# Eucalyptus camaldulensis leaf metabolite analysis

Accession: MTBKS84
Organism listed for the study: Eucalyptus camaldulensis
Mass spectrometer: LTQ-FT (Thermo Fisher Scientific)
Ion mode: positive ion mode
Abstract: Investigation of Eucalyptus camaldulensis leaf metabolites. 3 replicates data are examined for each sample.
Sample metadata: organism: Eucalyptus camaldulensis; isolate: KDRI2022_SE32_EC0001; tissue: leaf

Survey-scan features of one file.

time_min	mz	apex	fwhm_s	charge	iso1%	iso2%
38.78	724.341	2.8e4	10	1	40	-
38.78	729.296	2.6e4	9	-	-	-
38.78	729.318	1.9e4	7	-	-	-
38.78	724.363	1.7e4	9	1	62	-
38.78	373.152	1.7e4	7	-	-	-
38.78	811.376	1.4e4	163	-	-	-
38.78	508.218	1.2e4	10	-	-	-
38.84	591.278	4.0e4	10	-	-	-
38.84	329.160	1.1e4	9	-	-	-
38.87	631.277	4.4e4	17	1	35	-
38.87	715.261	3.5e4	8	1	35	-
38.87	586.323	2.8e4	10	1	31	-
38.87	516.299	2.2e4	12	1	27	-
38.87	255.195	2.0e4	13	-	-	-
38.87	521.254	2.0e4	13	1	33	-
38.87	499.274	1.5e4	10	-	-	-
38.87	690.371	1.5e4	9	-	-	-
38.87	499.284	1.4e4	12	-	-	-
38.87	695.326	1.2e4	15	-	-	-
38.89	380.032	6.0e4	28	1	18	-
38.89	601.322	3.4e4	20	1	41	-
38.89	643.262	1.9e4	10	-	-	-
38.89	378.040	1.6e4	43	-	-	-
38.89	583.244	1.4e4	6	-	-	-
38.89	629.282	1.2e4	10	-	-	-
38.89	808.470	1.2e4	17	-	-	-
38.89	543.208	1.1e4	6	-	-	-
38.92	615.208	6.1e4	11	1	34	-
38.92	560.234	2.1e4	8	-	-	-
38.92	673.284	1.6e4	10	1	48	-
38.92	565.190	1.5e4	8	-	-	-
38.92	615.182	1.2e4	8	-	-	-
38.92	625.276	1.1e4	16	-	-	-
38.95	255.196	4.0e4	10	1	20	-
38.95	272.222	3.2e4	10	-	-	-
38.95	668.328	2.7e4	11	-	-	-
38.95	318.204	1.8e4	11	-	-	-
38.95	618.349	1.8e4	23	1	40	-
38.95	255.191	1.3e4	10	-	-	-
38.95	651.302	1.3e4	10	1	49	-
38.97	552.281	3.6e4	10	1	31	-
38.97	557.236	3.0e4	8	-	-	-
38.97	810.874	2.8e4	327	-	-	-
38.97	277.172	2.6e4	11	1	18	-
38.97	237.185	2.1e4	11	-	-	-
38.97	311.995	1.5e4	33	-	-	-
38.97	277.175	1.5e4	11	1	30	-
38.97	717.313	1.2e4	10	-	-	-
38.97	652.354	1.1e4	17	-	-	-
39.03	673.183	1.1e4	8	1	47	-
39.06	309.998	4.9e4	10	-	-	-
39.06	271.188	1.7e4	34	-	-	-
39.06	1013.366	1.6e4	10	-	-	-
39.08	810.400	3.9e4	299	-	-	-
39.11	551.249	6.4e4	9	1	34	-
39.11	309.998	4.6e4	14	-	-	-
39.11	573.231	3.6e4	11	1	25	-
39.11	568.276	2.5e4	9	-	-	-
39.11	539.249	1.2e4	8	-	-	-
39.16	645.265	6.1e4	9	1	41	10
39.18	645.281	2.8e4	11	1	67	21
39.18	557.200	2.7e4	17	1	25	-
39.18	535.198	1.4e4	17	1	24	-
39.18	662.319	1.3e4	9	-	-	-
39.21	687.229	2.1e4	11	1	37	-
39.21	560.234	2.0e4	9	-	-	-
39.21	565.190	1.7e4	8	-	-	-
39.24	811.420	5.6e4	377	-	-	-
39.26	609.256	5.5e4	391	1	44	-
39.26	810.373	3.5e4	385	-	-	-
39.26	379.039	3.1e4	25	1	10	-
39.26	1124.600	1.8e4	166	-	-	-
39.26	610.275	1.7e4	70	-	-	-
39.26	761.358	1.4e4	16	-	-	-
39.29	629.391	2.2e4	11	-	-	-
39.29	1124.650	1.4e4	138	1	40	-
39.34	380.032	5.3e4	8	-	-	-
39.34	601.322	1.8e4	15	1	33	-
39.34	541.282	1.2e4	21	-	-	-
39.37	379.039	2.7e4	22	-	-	-
39.37	535.288	2.3e4	8	-	-	-
39.37	530.333	2.1e4	7	-	-	-
39.37	711.320	1.9e4	22	1	45	-
39.37	624.308	1.3e4	19	-	-	-
39.37	568.312	1.1e4	18	-	-	-
39.40	621.289	1.9e4	20	-	-	-
39.43	271.188	1.4e4	27	-	-	-
39.45	706.366	2.8e4	13	1	34	-
39.48	810.902	3.2e4	199	-	-	-
39.48	667.331	3.1e4	10	1	29	-
39.48	469.354	3.0e4	90	-	-	-
39.48	549.213	1.8e4	8	1	39	-
39.48	662.375	1.7e4	10	1	40	-
39.48	571.215	1.5e4	7	-	-	-
39.48	387.217	1.3e4	8	-	-	-
39.51	236.184	2.0e4	22	-	-	-
39.51	357.133	1.8e4	8	-	-	-
39.51	610.275	1.4e4	8	-	-	-
39.54	309.999	3.8e4	10	-	-	-
39.54	563.249	3.4e4	12	1	21	-
39.54	307.998	1.4e4	123	-	-	-
39.57	611.288	2.0e4	330	-	-	-
39.59	1194.585	2.3e4	12	1	63	-
39.59	539.249	2.0e4	8	-	-	-
39.68	271.188	1.4e4	8	-	-	-
39.70	629.391	3.2e4	10	1	58	-
39.73	309.999	4.5e4	8	-	-	-
39.76	591.278	1.1e4	10	-	-	-
39.82	377.042	3.3e4	10	-	-	-
39.82	540.613	2.6e4	113	-	-	-
39.82	311.995	1.6e4	91	-	-	-
39.84	380.032	4.9e4	12	1	25	-
39.84	309.998	4.4e4	7	-	-	-
39.84	621.289	2.2e4	22	1	37	-
39.87	1210.580	1.4e4	14	1	54	-
39.87	271.188	1.4e4	17	-	-	-
39.96	565.265	3.8e4	8	-	-	-
39.96	587.247	3.4e4	7	-	-	-
39.96	1194.586	2.8e4	8	1	50	-
39.96	582.291	1.4e4	18	-	-	-
39.96	521.272	1.1e4	15	-	-	-
39.99	877.351	4.9e4	7	1	44	-
39.99	377.042	3.4e4	10	-	-	-
39.99	917.343	3.2e4	7	-	-	-
39.99	733.308	2.5e4	8	-	-	-
39.99	563.249	2.4e4	10	1	24	29
39.99	895.362	2.0e4	8	1	40	-
39.99	675.267	1.8e4	10	-	-	-
39.99	236.185	1.5e4	8	-	-	-
40.07	355.118	1.2e4	10	-	-	-
40.10	469.354	2.6e4	30	-	-	-
40.10	235.183	1.5e4	7	-	-	-
40.12	379.039	2.6e4	33	-	-	-
40.12	540.947	1.8e4	57	-	-	-
40.15	489.306	1.9e4	6	-	-	-
40.15	511.288	1.9e4	8	-	-	-
40.18	665.259	3.0e4	8	-	-	-
40.18	643.249	2.7e4	11	1	37	-
40.18	643.266	1.8e4	13	1	52	-
40.23	380.032	5.6e4	25	1	19	10
40.23	1210.581	2.5e4	10	1	55	-
40.23	379.039	2.5e4	8	-	-	-
40.23	676.391	1.2e4	20	1	68	-
40.23	623.343	1.1e4	15	-	-	-
40.26	681.347	2.2e4	18	1	32	-
40.29	549.233	5.3e4	10	1	34	6
40.29	571.215	1.8e4	10	-	-	-
40.37	968.508	1.1e4	15	1	48	-
40.40	1192.570	1.4e4	17	1	52	-
40.40	309.991	1.3e4	248	-	-	-
40.43	1017.509	5.5e4	12	1	60	20
40.43	309.998	4.6e4	41	-	-	-
40.43	379.039	2.1e4	15	1	11	-
40.43	610.275	1.5e4	108	-	-	-
40.43	1016.513	1.3e4	10	-	-	-
40.43	380.022	1.2e4	202	-	-	-
40.45	563.249	6.3e4	8	1	21	-
40.45	1034.535	3.4e4	13	1	62	19
40.45	1039.491	2.1e4	12	1	62	-
40.45	1055.455	1.5e4	12	1	46	-
40.48	827.405	1.6e4	20	-	-	-
40.51	553.265	3.2e4	10	1	27	-
40.51	236.184	1.8e4	13	-	-	-
40.51	822.450	1.6e4	24	1	57	-
40.51	567.280	1.2e4	15	-	-	-
40.54	565.265	1.5e4	12	-	-	-
40.54	587.246	1.5e4	7	-	-	-
40.54	821.407	1.2e4	73	2	78	-
40.60	271.188	1.4e4	39	-	-	-
40.63	377.042	2.9e4	21	-	-	-
40.65	380.032	4.5e4	12	-	-	-
40.65	629.391	4.2e4	19	1	40	-
40.71	236.185	1.3e4	8	-	-	-
40.74	311.995	1.5e4	19	-	-	-
40.82	692.386	4.4e4	20	1	48	13
40.82	639.338	1.6e4	22	1	28	-
40.82	271.188	1.3e4	44	-	-	-
40.82	692.354	1.3e4	15	1	26	-
40.85	697.341	5.4e4	14	1	45	-
40.85	729.276	4.2e4	10	1	42	-
40.85	380.032	4.2e4	10	-	-	-
40.85	469.354	2.7e4	41	-	-	-
40.85	379.039	2.1e4	24	1	11	-
40.85	657.349	1.6e4	19	1	49	-
40.85	329.135	1.2e4	10	-	-	-
40.88	329.644	2.0e4	14	-	-	-
40.88	236.184	1.7e4	48	-	-	-
40.88	407.193	1.5e4	9	-	-	-
40.88	751.258	1.2e4	10	1	43	-
40.94	540.613	2.4e4	47	-	-	-
40.94	629.271	2.3e4	14	1	28	-
40.97	565.265	2.4e4	8	-	-	-
40.97	587.247	2.2e4	7	-	-	-
40.97	551.249	2.0e4	19	1	34	-
41.05	329.644	4.8e4	10	-	-	-
41.05	329.134	3.7e4	14	-	-	-
41.05	363.203	1.3e4	17	-	-	-
41.08	543.318	4.2e4	18	1	23	-
41.08	379.039	2.1e4	7	-	-	-
41.11	380.032	4.7e4	16	1	18	-
41.11	709.341	1.1e4	8	-	-	-
41.14	329.135	6.0e4	7	1	5	-
41.17	319.621	2.2e4	8	2	55	-
41.19	629.391	6.1e4	11	1	34	-
41.19	379.038	1.9e4	11	-	-	-
41.19	315.199	1.1e4	11	-	-	-
41.22	563.249	2.0e4	11	-	-	-
41.24	1069.559	1.6e4	9	1	79	-
41.27	567.208	3.2e4	10	-	-	-
41.27	638.225	2.4e4	25	1	54	-
41.27	388.151	1.8e4	19	-	-	-
41.29	638.208	4.0e4	23	1	39	-
41.29	330.145	2.5e4	10	-	-	-
41.29	365.212	1.8e4	9	-	-	-
41.29	219.088	1.2e4	13	3	58	-
41.32	679.259	6.7e4	23	1	38	-
41.32	363.203	4.9e4	9	1	27	-
41.32	328.636	4.4e4	13	-	-	-
41.32	328.642	3.9e4	15	-	-	-
41.32	520.249	3.6e4	6	2	44	-
41.32	328.628	3.2e4	13	2	59	-
41.32	251.092	2.8e4	20	1	17	-
41.32	407.181	2.3e4	16	1	20	-
41.32	328.645	1.8e4	15	1	23	-
41.32	383.222	1.8e4	9	-	-	-
41.32	1294.506	1.7e4	15	1	46	-
41.32	219.091	1.4e4	7	3	68	-
41.32	1039.494	1.3e4	7	-	-	-
41.34	328.626	3.7e4	13	2	51	-
41.34	219.089	2.1e4	9	3	46	-
41.34	219.096	1.8e4	10	-	-	-
41.34	679.228	1.3e4	30	1	36	-
41.37	380.032	4.4e4	10	1	29	17
41.37	702.264	3.7e4	12	1	19	-
41.37	311.995	1.7e4	37	-	-	-
41.42	1032.532	6.5e4	15	1	59	16
41.42	359.750	1.2e4	20	-	-	-
41.42	1032.462	1.1e4	12	1	38	-
41.42	539.550	1.1e4	15	-	-	-
41.44	702.766	2.2e4	12	-	-	-
41.44	1048.528	2.2e4	12	1	53	-
41.44	811.921	2.0e4	133	-	-	-
41.49	629.392	2.5e4	10	1	45	-
41.52	551.283	1.8e4	10	-	-	-
41.52	236.184	1.8e4	18	-	-	-
41.52	546.328	1.4e4	5	-	-	-
41.58	308.001	5.7e4	35	-	-	-
41.58	589.214	3.9e4	11	1	21	-
41.58	379.039	2.1e4	43	-	-	-
41.58	610.349	1.3e4	11	1	38	-
41.64	319.621	1.7e4	12	-	-	-
41.67	583.309	1.4e4	11	-	-	-
41.70	1048.527	2.3e4	14	1	51	-
41.75	543.318	4.6e4	20	1	21	-
41.75	235.183	1.2e4	12	-	-	-
41.78	671.293	2.7e4	21	1	21	-
41.81	330.146	1.2e4	7	-	-	-
41.84	309.999	3.2e4	9	-	-	-
41.90	1030.516	2.7e4	18	1	54	-
41.93	308.001	4.8e4	9	-	-	-
41.99	795.415	2.5e4	11	1	21	-
41.99	790.460	2.1e4	11	1	36	-
41.99	319.621	1.8e4	16	2	54	-
42.05	639.238	4.7e4	20	1	13	-
42.08	677.375	3.7e4	9	1	21	-
42.08	323.620	2.1e4	37	-	-	-
42.08	699.324	1.8e4	11	-	-	-
42.08	694.370	1.7e4	11	1	30	-
42.08	699.345	1.5e4	13	-	-	-
42.08	694.389	1.2e4	9	-	-	-
42.11	667.326	2.7e4	13	2	70	-
42.18	380.032	4.0e4	13	-	-	-
42.18	646.247	1.5e4	17	1	30	101
42.18	205.194	1.2e4	11	-	-	-
42.21	329.644	6.5e4	13	-	-	-
42.21	646.205	4.7e4	22	1	35	-
42.21	205.195	3.6e4	11	-	-	-
42.21	581.187	3.2e4	15	-	-	-
42.21	329.175	2.6e4	9	-	-	-
42.21	493.226	2.0e4	7	-	-	-
42.21	223.206	1.6e4	7	-	-	-
42.21	481.410	1.5e4	9	1	42	-
42.21	205.192	1.5e4	11	-	-	-
42.21	463.415	1.2e4	11	-	-	-
42.24	328.642	1.2e4	17	-	-	-
42.27	308.001	5.8e4	53	1	10	-
42.27	329.135	5.5e4	11	2	41	-
42.27	679.259	3.3e4	17	1	39	-
42.27	328.631	3.1e4	11	-	-	-
42.27	1313.547	2.1e4	11	1	97	-
42.27	251.092	2.0e4	22	-	-	-
42.27	407.181	1.3e4	15	1	22	-
42.27	328.636	1.3e4	13	-	-	-
42.27	449.247	1.2e4	11	2	58	-
42.29	329.139	4.4e4	17	1	29	-
42.29	363.203	2.7e4	11	-	-	-
42.29	328.639	2.4e4	15	1	28	-
42.29	657.227	1.1e4	15	-	-	-
42.33	380.032	4.0e4	12	1	18	-
42.33	543.318	1.6e4	19	-	-	-
42.36	806.455	3.9e4	10	1	48	-
42.36	811.405	2.4e4	26	1	42	-
42.36	324.121	1.3e4	17	-	-	-
42.39	235.177	5.1e4	98	-	-	-
42.39	309.999	3.5e4	8	1	15	51
42.39	409.162	2.1e4	10	-	-	-
42.46	599.386	4.1e4	13	1	49	12
42.46	540.613	2.4e4	145	3	78	-
42.52	599.423	1.9e4	13	1	35	-
42.55	699.357	6.1e4	9	1	33	11
42.55	615.405	2.1e4	14	1	42	-
42.55	677.375	2.0e4	9	1	29	-
42.55	694.369	1.5e4	9	1	42	-
42.55	699.324	1.4e4	11	1	20	-
42.55	694.390	1.1e4	9	-	-	-
42.64	357.134	2.0e4	7	-	-	-
42.78	257.081	3.4e4	13	-	-	-
42.78	821.407	1.3e4	95	1	50	-
42.81	257.076	1.2e4	11	-	-	-
42.83	249.206	3.2e4	18	1	16	-
42.83	271.183	2.0e4	17	1	18	-
42.83	271.186	1.1e4	17	-	-	-
42.89	236.184	1.5e4	41	-	-	-
42.89	266.233	1.4e4	15	-	-	-
42.89	635.234	1.2e4	31	1	35	-
42.91	309.999	4.3e4	7	-	-	-
42.91	377.042	2.3e4	26	-	-	-
42.91	610.275	1.3e4	73	-	-	-
42.94	671.293	1.3e4	12	-	-	-
43.03	236.184	1.4e4	9	-	-	-
43.06	442.259	1.5e4	7	-	-	-
43.09	540.947	1.7e4	82	-	-	-
43.09	379.039	1.6e4	60	1	14	42
43.09	469.354	1.4e4	28	-	-	-
43.15	309.999	4.4e4	7	-	-	-
43.15	237.185	1.3e4	5	-	-	-
43.18	380.032	3.4e4	26	1	20	-
43.18	793.400	1.2e4	12	1	42	-
43.18	788.444	1.1e4	12	1	62	-
43.21	665.352	4.6e4	24	1	23	8
43.21	660.396	2.8e4	24	1	49	-
43.21	278.212	1.7e4	9	-	-	-
43.21	271.189	1.3e4	10	-	-	-
43.21	607.348	1.1e4	24	-	-	-
43.50	309.999	3.4e4	7	1	19	-
43.56	774.465	3.8e4	16	1	35	6
43.56	779.420	2.8e4	16	1	31	-
43.65	308.001	5.2e4	14	-	-	-
43.65	341.138	1.8e4	9	-	-	-
43.65	236.184	1.3e4	42	-	-	-
43.68	489.358	1.7e4	12	1	38	-
43.68	646.204	1.5e4	32	-	-	-
43.71	308.001	4.8e4	11	-	-	-
43.80	790.460	3.5e4	13	1	46	-
43.80	795.416	2.3e4	13	1	37	-
43.83	932.524	1.2e4	11	-	-	-
43.89	235.181	6.5e4	7	1	25	-
43.92	653.405	1.1e4	11	1	57	-
43.95	811.403	1.5e4	35	-	-	-
43.95	383.222	1.3e4	15	1	30	-
43.95	599.386	1.1e4	11	1	39	-
43.98	599.410	5.9e4	11	1	47	-
43.98	377.042	1.6e4	9	-	-	-
43.98	379.039	1.3e4	16	-	-	-
44.04	540.947	1.6e4	117	-	-	-
44.07	380.032	2.9e4	26	-	-	-
44.07	378.025	2.0e4	158	-	-	-
44.07	311.995	1.7e4	50	-	-	-
44.19	236.184	1.3e4	44	-	-	-
44.19	311.996	1.1e4	15	-	-	-
44.38	309.999	3.5e4	9	1	16	-
44.47	647.234	1.2e4	16	-	-	-
44.50	733.308	1.8e4	13	1	39	-
44.57	235.181	6.7e4	7	-	-	-
44.69	677.373	1.3e4	11	-	-	-
44.72	487.269	1.4e4	29	1	31	-
44.72	672.417	1.3e4	11	-	-	-
44.72	1018.596	1.2e4	24	1	55	-
44.72	1034.591	1.2e4	15	1	53	-
44.84	337.235	3.6e4	15	1	18	-
44.84	380.032	2.7e4	20	1	20	-
44.87	332.280	1.2e4	17	-	-	-
44.90	909.484	6.1e4	11	1	47	17
44.93	532.348	4.8e4	13	1	35	-
44.93	537.304	3.4e4	13	1	44	-
44.93	904.509	1.5e4	11	1	58	-
44.93	904.474	1.5e4	11	1	57	13
44.93	909.428	1.3e4	11	1	42	-
45.00	235.177	3.7e4	31	-	-	-
45.00	583.415	1.8e4	10	1	31	-
45.06	308.002	4.1e4	7	1	14	-
45.12	925.479	6.5e4	11	1	45	12
45.12	920.467	1.3e4	9	1	44	-
45.12	925.422	1.1e4	9	1	46	-
45.12	645.277	1.1e4	11	-	-	-
45.22	909.484	5.5e4	10	1	48	17
45.22	237.185	3.3e4	8	1	12	-
45.22	380.032	3.0e4	19	-	-	-
45.22	469.259	2.7e4	12	1	36	-
45.22	259.167	2.7e4	8	-	-	-
